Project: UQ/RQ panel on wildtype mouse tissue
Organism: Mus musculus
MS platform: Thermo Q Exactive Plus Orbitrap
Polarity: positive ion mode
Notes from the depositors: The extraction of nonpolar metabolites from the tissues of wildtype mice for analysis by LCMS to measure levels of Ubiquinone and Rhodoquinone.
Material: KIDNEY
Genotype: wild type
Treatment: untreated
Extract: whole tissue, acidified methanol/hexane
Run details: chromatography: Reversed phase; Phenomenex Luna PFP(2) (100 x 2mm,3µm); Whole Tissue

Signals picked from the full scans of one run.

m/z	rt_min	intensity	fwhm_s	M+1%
859.536	10.81	3.0e4	22	-
840.571	10.81	2.1e4	4	-
867.456	10.81	2.0e4	2	-
797.531	10.82	3.5e4	2	-
902.594	10.82	2.5e4	2	-
796.549	10.83	6.3e4	3	-
883.523	10.83	2.6e4	12	-
747.580	10.84	5.1e4	51	-
858.517	10.84	2.9e4	8	-
906.604	10.84	4.5e4	1	-
797.526	10.84	3.5e4	1	-
840.566	10.84	2.1e4	1	-
797.536	10.85	3.2e4	2	-
867.478	10.85	2.0e4	7	-
854.566	10.86	1.8e4	5	64
831.565	10.86	1.8e4	4	-
839.556	10.87	2.4e4	4	-
902.597	10.87	2.5e4	1	-
830.565	10.88	3.9e4	7	-
874.476	10.88	2.1e4	6	-
840.568	10.88	1.9e4	2	-
796.557	10.88	5.9e4	1	-
902.568	10.88	2.4e4	18	-
900.554	10.88	2.1e4	8	-
839.563	10.88	1.8e4	2	-
906.605	10.89	4.4e4	8	-
886.536	10.89	2.1e4	3	-
796.568	10.89	5.0e4	2	-
866.451	10.89	3.8e4	26	-
733.558	10.89	2.2e4	18	-
892.493	10.89	2.0e4	3	53
898.472	10.90	2.1e4	4	-
912.577	10.90	2.2e4	2	-
850.482	10.90	2.2e4	6	-
868.455	10.90	2.0e4	1	-
798.553	10.91	2.0e4	5	-
882.488	10.92	2.7e4	18	-
864.449	10.92	1.8e4	11	-
789.506	10.92	5.8e4	1	-
874.480	10.92	2.2e4	2	-
890.580	10.92	1.7e4	1	-
944.492	10.93	2.0e4	2	-
820.460	10.93	2.0e4	8	-
867.471	10.93	1.7e4	1	-
814.672	10.93	3.2e4	4	-
912.580	10.93	2.0e4	3	-
867.455	10.94	2.3e4	6	-
876.566	10.94	2.4e4	5	-
898.456	10.94	2.0e4	1	-
850.471	10.95	2.4e4	4	-
825.463	10.95	1.8e4	4	-
884.503	10.95	3.1e4	8	-
896.475	10.95	2.0e4	2	-
874.462	10.96	2.4e4	5	-
885.532	10.96	2.8e4	4	-
797.566	10.96	2.6e4	2	-
896.501	10.97	2.1e4	4	-
848.451	10.97	2.8e4	1	-
820.460	10.97	2.3e4	2	-
831.466	10.97	2.0e4	3	-
867.451	10.97	2.3e4	5	-
898.470	10.98	2.3e4	7	-
805.454	10.98	2.1e4	5	-
804.446	10.98	2.9e4	5	-
894.505	10.98	1.9e4	1	-
944.490	10.99	3.6e4	7	92
894.495	10.99	2.0e4	6	-
892.462	10.99	2.6e4	2	-
886.510	10.99	2.1e4	3	-
895.510	10.99	1.7e4	9	-
847.461	11.00	1.8e4	7	-
822.454	11.00	6.0e4	9	72
943.488	11.00	4.2e4	8	-
830.457	11.00	3.4e4	4	-
814.672	11.00	3.2e4	13	-
831.444	11.00	3.1e4	7	-
868.449	11.00	2.7e4	6	-
788.655	11.00	6.2e4	5	-
908.489	11.00	4.3e4	11	-
886.493	11.00	2.4e4	1	-
899.471	11.00	2.1e4	10	-
898.457	11.00	2.0e4	2	-
770.565	11.01	6.0e4	4	-
910.524	11.01	4.2e4	7	-
832.460	11.01	2.2e4	6	-
909.528	11.02	6.2e4	8	-
780.444	11.02	2.0e4	6	-
859.530	11.02	2.3e4	2	-
869.446	11.02	2.3e4	5	-
798.444	11.02	1.8e4	3	-
846.465	11.02	1.8e4	8	-
885.518	11.02	2.8e4	1	-
830.452	11.03	2.5e4	3	-
869.465	11.03	1.8e4	6	-
820.606	11.03	3.3e4	2	-
805.561	11.03	2.0e4	2	-
874.460	11.03	2.3e4	2	-
866.454	11.04	2.9e4	1	-
883.534	11.04	2.1e4	2	-
860.524	11.04	1.7e4	2	-
906.628	11.04	4.5e4	4	24
815.540	11.04	3.2e4	4	-
771.512	11.05	2.5e4	2	-
885.533	11.05	2.4e4	4	-
868.466	11.06	2.0e4	5	-
866.449	11.06	2.9e4	3	-
906.630	11.06	4.6e4	2	-
850.479	11.07	2.8e4	6	-
805.578	11.07	2.3e4	3	-
771.537	11.07	2.3e4	1	-
884.513	11.09	2.3e4	2	-
912.562	11.09	1.8e4	1	-
770.565	11.09	5.9e4	5	-
832.241	11.10	2.0e4	66	-
798.541	11.10	1.9e4	1	-
892.496	11.10	2.0e4	5	-
848.461	11.10	1.8e4	8	-
820.611	11.10	3.4e4	4	-
859.540	11.10	2.6e4	8	-
876.561	11.11	2.7e4	8	-
860.522	11.11	1.7e4	6	-
874.475	11.11	2.7e4	4	-
884.526	11.11	2.1e4	2	-
925.513	11.12	3.5e4	19	56
797.535	11.12	3.3e4	2	-
755.569	11.12	1.7e4	2	-
859.528	11.12	3.0e4	4	-
851.484	11.12	1.9e4	1	-
883.522	11.12	2.5e4	7	-
891.512	11.13	2.1e4	3	-
850.483	11.13	3.6e4	20	-
912.575	11.13	2.2e4	4	-
884.515	11.15	1.8e4	4	-
858.504	11.15	3.5e4	14	-
817.582	11.15	2.9e4	16	-
839.557	11.15	2.3e4	23	-
771.505	11.16	2.4e4	2	-
891.525	11.16	2.3e4	3	-
874.479	11.16	2.4e4	3	-
820.615	11.16	3.3e4	3	-
907.491	11.16	2.1e4	5	-
851.496	11.17	1.8e4	2	-
796.570	11.17	5.4e4	3	-
892.512	11.17	2.4e4	4	55
902.564	11.18	2.1e4	3	-
926.518	11.18	1.7e4	1	-
851.488	11.18	2.1e4	7	-
815.562	11.19	2.8e4	8	-
797.532	11.19	3.3e4	4	-
866.457	11.20	3.4e4	6	-
820.605	11.20	3.2e4	3	-
902.591	11.20	2.5e4	1	-
912.579	11.20	2.1e4	2	-
907.491	11.20	2.1e4	6	85
830.579	11.21	3.7e4	4	-
815.564	11.22	2.8e4	1	-
771.517	11.22	2.1e4	2	-
884.518	11.22	1.9e4	2	-
815.541	11.23	3.5e4	1	-
892.513	11.23	2.3e4	7	-
814.672	11.23	2.7e4	7	-
866.449	11.23	3.3e4	2	-
874.481	11.23	2.0e4	1	-
859.527	11.24	3.0e4	17	-
902.564	11.24	2.1e4	4	-
798.542	11.24	2.4e4	9	-
840.577	11.24	2.1e4	25	-
824.453	11.25	2.1e4	8	-
890.528	11.25	2.7e4	2	-
874.469	11.25	2.0e4	2	-
730.572	11.26	2.6e4	27	-
885.548	11.26	3.1e4	21	-
866.455	11.27	3.4e4	15	63
874.479	11.27	2.2e4	7	-
770.547	11.28	5.8e4	1	-
820.606	11.28	3.5e4	6	-
902.593	11.29	2.2e4	2	-
840.580	11.29	1.8e4	3	-
886.533	11.29	1.7e4	10	-
858.505	11.29	2.9e4	3	-
891.506	11.30	1.8e4	2	-
896.473	11.30	1.8e4	12	-
797.527	11.30	3.1e4	2	-
771.515	11.32	2.4e4	4	-
854.580	11.32	1.7e4	1	-
762.499	11.33	3.5e4	5	55
770.567	11.33	5.5e4	3	-
839.554	11.33	2.3e4	12	-
785.591	11.34	5.9e4	3	-
815.688	11.34	5.4e4	2	-
762.474	11.34	3.7e4	2	-
814.672	11.35	2.6e4	1	-
600.511	11.37	2.4e4	2	-
860.520	11.37	1.9e4	11	-
890.562	11.37	2.0e4	1	-
814.674	11.38	2.6e4	6	-
796.573	11.38	5.6e4	2	-
820.615	11.38	3.2e4	2	-
884.523	11.38	2.2e4	13	-
858.512	11.39	2.5e4	1	-
773.521	11.39	2.4e4	3	-
730.575	11.40	2.0e4	1	-
815.540	11.40	3.0e4	2	-
867.476	11.40	1.8e4	2	-
763.487	11.41	2.1e4	1	-
796.573	11.42	5.0e4	5	-
820.616	11.42	3.6e4	2	-
771.520	11.43	1.9e4	3	-
885.535	11.44	1.9e4	3	-
600.501	11.45	2.2e4	1	-
890.573	11.45	2.0e4	3	-
867.461	11.45	2.0e4	2	-
874.480	11.46	2.1e4	6	-
763.494	11.46	2.1e4	1	-
600.513	11.47	2.3e4	1	-
900.547	11.48	1.7e4	8	-
